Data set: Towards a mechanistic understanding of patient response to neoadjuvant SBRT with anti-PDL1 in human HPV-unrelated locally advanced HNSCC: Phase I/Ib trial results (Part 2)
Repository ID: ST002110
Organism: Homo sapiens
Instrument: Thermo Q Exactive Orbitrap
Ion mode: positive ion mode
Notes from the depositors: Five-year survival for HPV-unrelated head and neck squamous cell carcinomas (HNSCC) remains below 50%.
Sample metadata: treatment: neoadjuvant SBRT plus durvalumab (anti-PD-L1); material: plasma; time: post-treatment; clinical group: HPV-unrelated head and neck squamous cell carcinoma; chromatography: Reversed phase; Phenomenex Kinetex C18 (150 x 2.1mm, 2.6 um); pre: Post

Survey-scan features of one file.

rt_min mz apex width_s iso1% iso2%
2.00 792.588 2.8e4 2 - -
2.00 197.165 1.8e4 2 - -
2.00 144.941 1.5e4 6 - -
2.00 331.247 1.2e5 1 19 -
2.00 296.258 1.0e5 3 22 -
2.00 398.326 1.0e5 1 - -
2.00 295.226 8.3e4 2 21 -
2.00 781.554 7.0e4 6 - -
2.00 420.259 5.5e4 2 - -
2.00 278.247 3.5e4 2 - -
2.00 353.229 2.8e4 2 - -
2.00 352.224 1.7e4 2 - -
2.00 766.538 8.4e3 5 - -
2.01 403.232 5.1e4 2 - -
2.01 246.152 4.7e4 2 - -
2.02 424.341 2.0e5 2 29 -
2.02 313.237 1.3e5 2 19 -
2.02 272.258 3.6e4 2 - -
2.02 163.112 1.4e4 1 - -
2.02 469.240 3.9e5 1 28 -
2.02 429.247 1.2e5 1 - -
2.02 492.316 6.1e4 1 - -
2.02 212.019 5.4e4 1 - -
2.02 256.299 4.7e4 2 - -
2.02 298.346 2.6e4 1 - -
2.02 136.022 2.1e4 3 - -
2.02 790.621 1.3e4 5 - -
2.02 716.521 9.5e3 5 - -
2.02 813.615 8.6e3 6 - -
2.02 724.525 8.1e3 6 - -
2.03 228.195 2.9e5 2 10 -
2.03 622.342 2.7e5 1 - -
2.03 627.298 1.2e5 1 33 -
2.03 250.177 3.1e4 1 - -
2.03 587.305 2.9e4 1 - -
2.03 548.370 1.8e4 1 - -
2.03 211.169 1.5e4 1 - -
2.03 391.283 1.2e4 4 - -
2.04 597.287 3.0e5 2 29 8
2.04 575.305 2.7e5 2 33 -
